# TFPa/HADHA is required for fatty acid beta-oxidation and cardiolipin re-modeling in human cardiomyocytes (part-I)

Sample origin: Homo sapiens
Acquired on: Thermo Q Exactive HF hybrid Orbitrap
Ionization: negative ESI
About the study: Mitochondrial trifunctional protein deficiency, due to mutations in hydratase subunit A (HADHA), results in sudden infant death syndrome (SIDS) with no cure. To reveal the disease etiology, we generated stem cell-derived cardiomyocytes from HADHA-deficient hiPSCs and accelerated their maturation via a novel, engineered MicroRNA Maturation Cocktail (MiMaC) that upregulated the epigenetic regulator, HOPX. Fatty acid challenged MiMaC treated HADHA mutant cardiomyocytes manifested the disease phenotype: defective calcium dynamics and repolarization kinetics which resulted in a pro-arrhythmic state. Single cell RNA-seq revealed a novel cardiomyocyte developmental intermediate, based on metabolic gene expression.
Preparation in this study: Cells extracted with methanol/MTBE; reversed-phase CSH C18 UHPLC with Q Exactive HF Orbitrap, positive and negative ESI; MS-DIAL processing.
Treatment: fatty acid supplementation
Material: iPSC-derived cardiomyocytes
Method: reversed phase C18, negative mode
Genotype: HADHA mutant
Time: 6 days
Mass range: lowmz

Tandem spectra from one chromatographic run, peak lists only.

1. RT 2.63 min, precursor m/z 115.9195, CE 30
89.013 65
99.925 19
110.003 10
115.920 100

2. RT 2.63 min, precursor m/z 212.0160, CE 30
92.049 28
134.027 5
136.043 19
141.000 29
146.097 41
148.112 100
156.012 18

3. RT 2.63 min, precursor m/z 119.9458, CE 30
94.598 100

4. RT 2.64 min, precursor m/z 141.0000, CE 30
88.997 83
114.009 100

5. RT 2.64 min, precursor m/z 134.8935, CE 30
93.389 2
98.480 2
99.925 2
109.553 2
130.419 2
134.894 100

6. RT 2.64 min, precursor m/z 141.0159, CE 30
102.122 21
126.959 16
141.019 100

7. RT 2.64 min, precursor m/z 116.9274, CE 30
90.008 1
99.925 23
116.927 100

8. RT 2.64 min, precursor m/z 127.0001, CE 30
78.093 100
86.008 88

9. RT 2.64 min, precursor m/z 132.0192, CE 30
75.888 48
77.013 100
91.029 96

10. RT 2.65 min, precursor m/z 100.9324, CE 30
99.925 75
100.932 100

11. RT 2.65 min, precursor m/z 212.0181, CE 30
92.049 31
136.043 21
141.000 29
146.097 53
148.112 100
156.011 20

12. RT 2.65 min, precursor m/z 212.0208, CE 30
92.049 27
136.043 21
141.000 31
146.096 42
148.112 100
156.012 20

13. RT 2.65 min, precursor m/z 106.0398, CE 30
88.164 3
90.458 3
98.635 3
106.040 100

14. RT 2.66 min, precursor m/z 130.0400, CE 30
72.286 12
76.627 13
88.843 13
89.013 27
105.040 12
130.040 100

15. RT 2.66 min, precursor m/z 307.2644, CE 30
102.956 1
102.963 1
116.005 1
116.971 1
118.968 2
224.935 1
307.264 100

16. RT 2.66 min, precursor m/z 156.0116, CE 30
78.972 2
92.049 41
129.045 3
156.012 100

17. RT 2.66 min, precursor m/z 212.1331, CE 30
92.049 27
134.027 6
136.043 22
141.000 31
146.097 44
148.112 100
156.012 25

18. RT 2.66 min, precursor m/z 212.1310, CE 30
92.049 28
136.042 20
141.001 27
146.097 42
148.112 100
156.012 19

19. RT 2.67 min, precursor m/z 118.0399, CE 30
81.897 8
91.029 57
100.925 46
118.040 100

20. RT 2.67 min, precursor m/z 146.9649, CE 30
132.566 100

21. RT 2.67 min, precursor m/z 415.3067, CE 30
115.919 64
204.779 68
219.193 100
265.003 72

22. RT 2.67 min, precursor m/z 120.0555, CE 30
91.079 5
120.055 100

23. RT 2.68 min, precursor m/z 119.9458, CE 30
79.029 100
87.444 61

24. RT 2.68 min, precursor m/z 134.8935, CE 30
75.303 1
80.163 1
87.571 1
99.924 1
101.250 1
134.894 100

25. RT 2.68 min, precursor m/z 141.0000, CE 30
81.061 75
114.008 100
115.846 87

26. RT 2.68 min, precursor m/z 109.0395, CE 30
82.028 26
94.570 12
97.633 14
109.039 100

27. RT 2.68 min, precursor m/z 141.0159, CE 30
91.002 54
104.062 45
114.009 63
119.943 52
141.020 100

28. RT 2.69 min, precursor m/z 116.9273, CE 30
90.008 2
99.925 21
116.927 100

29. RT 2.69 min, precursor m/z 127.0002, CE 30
71.978 81
85.097 81
86.874 80
95.873 77
98.993 100
106.994 76
122.026 89

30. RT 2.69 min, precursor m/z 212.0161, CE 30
92.049 29
136.043 21
141.000 26
146.097 42
148.112 100
156.012 21
212.013 7

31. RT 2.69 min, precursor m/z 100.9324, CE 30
99.925 71
100.932 100

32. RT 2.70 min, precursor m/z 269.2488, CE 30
220.221 1
269.249 100

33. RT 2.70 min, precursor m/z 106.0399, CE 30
70.047 3
74.029 3
106.040 100

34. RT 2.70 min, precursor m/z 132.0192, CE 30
77.013 100
91.029 43
124.668 23

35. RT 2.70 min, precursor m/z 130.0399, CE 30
80.246 8
82.791 8
89.013 19
92.801 7
130.040 100

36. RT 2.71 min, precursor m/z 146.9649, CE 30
73.622 100

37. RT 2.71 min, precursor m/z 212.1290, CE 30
92.049 30
134.027 6
136.043 23
141.000 29
146.096 46
148.112 100
156.012 20

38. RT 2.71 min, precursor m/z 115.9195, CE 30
89.013 74
99.925 16
115.920 100

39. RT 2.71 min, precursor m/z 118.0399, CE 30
91.029 53
100.925 54
118.040 100

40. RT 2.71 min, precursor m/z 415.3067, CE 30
79.739 61
184.115 67
219.184 71
219.204 100
232.535 70

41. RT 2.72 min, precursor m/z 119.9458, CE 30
73.053 90
87.108 100

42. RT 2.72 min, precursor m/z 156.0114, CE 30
79.980 2
92.049 37
156.012 100

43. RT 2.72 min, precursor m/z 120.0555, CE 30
93.104 6
115.139 5
120.056 100

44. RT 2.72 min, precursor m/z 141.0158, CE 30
103.803 44
141.019 100

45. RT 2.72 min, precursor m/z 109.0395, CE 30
79.727 13
82.028 21
84.991 14
109.040 100

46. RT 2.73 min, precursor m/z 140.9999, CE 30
72.128 85
92.166 100
95.036 93

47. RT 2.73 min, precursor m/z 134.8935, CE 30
134.352 1
134.864 6
134.894 100

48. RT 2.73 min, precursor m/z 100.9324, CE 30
99.925 78
100.932 100
100.967 1

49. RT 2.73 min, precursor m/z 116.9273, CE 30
90.008 2
99.925 22
116.927 100

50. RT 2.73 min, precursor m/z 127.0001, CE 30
76.128 95
88.117 86
109.017 100
111.605 90

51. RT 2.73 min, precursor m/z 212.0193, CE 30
92.049 27
136.043 21
141.000 26
146.097 44
148.112 100
156.011 21

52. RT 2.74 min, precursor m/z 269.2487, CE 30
269.160 1
269.223 3
269.249 100
269.318 1

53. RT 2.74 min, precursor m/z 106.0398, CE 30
90.008 3
93.390 2
106.040 100

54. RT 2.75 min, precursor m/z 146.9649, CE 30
107.484 100
110.822 92

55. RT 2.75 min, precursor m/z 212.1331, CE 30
92.049 30
136.043 23
141.000 30
146.097 40
148.112 100
156.012 19

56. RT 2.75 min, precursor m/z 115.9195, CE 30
89.013 100
99.925 16
115.920 86

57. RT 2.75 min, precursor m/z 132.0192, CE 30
77.013 100
91.029 78
132.019 56

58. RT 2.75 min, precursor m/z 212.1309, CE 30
92.049 27
134.027 6
136.043 19
141.001 30
146.097 47
148.112 100
156.011 21

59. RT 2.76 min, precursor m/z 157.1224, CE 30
98.938 25
113.925 71
157.122 100

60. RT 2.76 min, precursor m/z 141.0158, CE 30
73.006 21
114.009 21
117.035 18
141.020 100

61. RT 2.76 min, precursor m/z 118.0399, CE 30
91.029 52
100.925 36
118.040 100

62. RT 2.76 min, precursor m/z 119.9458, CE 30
92.018 100

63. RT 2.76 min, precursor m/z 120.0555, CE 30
88.896 6
100.385 6
120.055 100

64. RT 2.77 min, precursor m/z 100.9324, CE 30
79.054 1
100.932 100

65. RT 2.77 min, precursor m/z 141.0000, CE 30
83.876 90
117.128 100

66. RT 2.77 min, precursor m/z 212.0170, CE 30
92.049 31
136.043 22
141.000 33
146.097 45
148.112 100
156.012 19
212.014 7

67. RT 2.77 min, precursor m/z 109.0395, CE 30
73.706 16
76.700 13
82.028 25
82.359 23
89.499 15
109.039 100

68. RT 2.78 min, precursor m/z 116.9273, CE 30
90.008 2
99.925 23
116.927 100

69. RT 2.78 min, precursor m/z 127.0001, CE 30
73.573 100
104.515 75
115.375 79

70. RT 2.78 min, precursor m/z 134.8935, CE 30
134.865 6
134.894 100

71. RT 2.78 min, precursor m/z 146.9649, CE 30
93.581 100
122.055 87

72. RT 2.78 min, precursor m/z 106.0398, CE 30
83.984 2
106.040 100

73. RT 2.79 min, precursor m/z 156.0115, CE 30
79.980 2
92.049 38
129.045 2
156.012 100

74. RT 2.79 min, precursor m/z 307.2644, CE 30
82.898 1
118.968 1
140.123 1
171.997 1
224.933 1
307.264 100

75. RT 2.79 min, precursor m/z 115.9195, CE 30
78.982 8
89.013 46
99.925 11
115.920 100

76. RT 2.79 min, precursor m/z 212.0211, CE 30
92.049 33
134.027 5
136.043 21
141.001 29
146.097 46
148.112 100
156.012 19

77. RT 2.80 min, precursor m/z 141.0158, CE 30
82.744 23
84.913 21
96.780 22
112.823 21
133.425 23
141.019 100

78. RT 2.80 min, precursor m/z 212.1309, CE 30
92.049 32
134.027 5
136.043 22
141.000 29
146.096 41
148.112 100
156.011 21

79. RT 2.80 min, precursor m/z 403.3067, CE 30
103.073 77
116.972 100
137.067 80

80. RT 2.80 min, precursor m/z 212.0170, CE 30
92.049 29
134.027 6
136.043 23
141.001 31
146.097 48
148.112 100
156.012 19

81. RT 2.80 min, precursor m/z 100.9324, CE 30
80.036 1
89.873 1
100.932 100

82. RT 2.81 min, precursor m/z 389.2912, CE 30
224.934 100
307.267 83
347.126 74
354.873 72
367.920 74

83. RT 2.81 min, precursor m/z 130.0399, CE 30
89.013 31
98.571 12
112.302 15
130.040 100

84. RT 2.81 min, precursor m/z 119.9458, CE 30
76.913 94
79.029 100

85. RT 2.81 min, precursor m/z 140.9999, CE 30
75.760 92
95.008 84
127.316 100

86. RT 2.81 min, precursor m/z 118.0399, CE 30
91.029 57
100.925 55
118.040 100

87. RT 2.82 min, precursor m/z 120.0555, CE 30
102.266 5
120.055 100

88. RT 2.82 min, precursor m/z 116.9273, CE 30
90.009 2
99.925 22
116.927 100

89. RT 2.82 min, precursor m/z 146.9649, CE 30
76.810 95
77.232 85
91.164 98
94.583 99
119.802 93
127.307 100
132.543 89

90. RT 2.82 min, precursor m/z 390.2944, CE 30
88.948 45
93.125 45
119.946 57
125.846 42
214.023 55
218.758 100
225.912 68

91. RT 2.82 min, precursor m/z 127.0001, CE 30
84.422 100
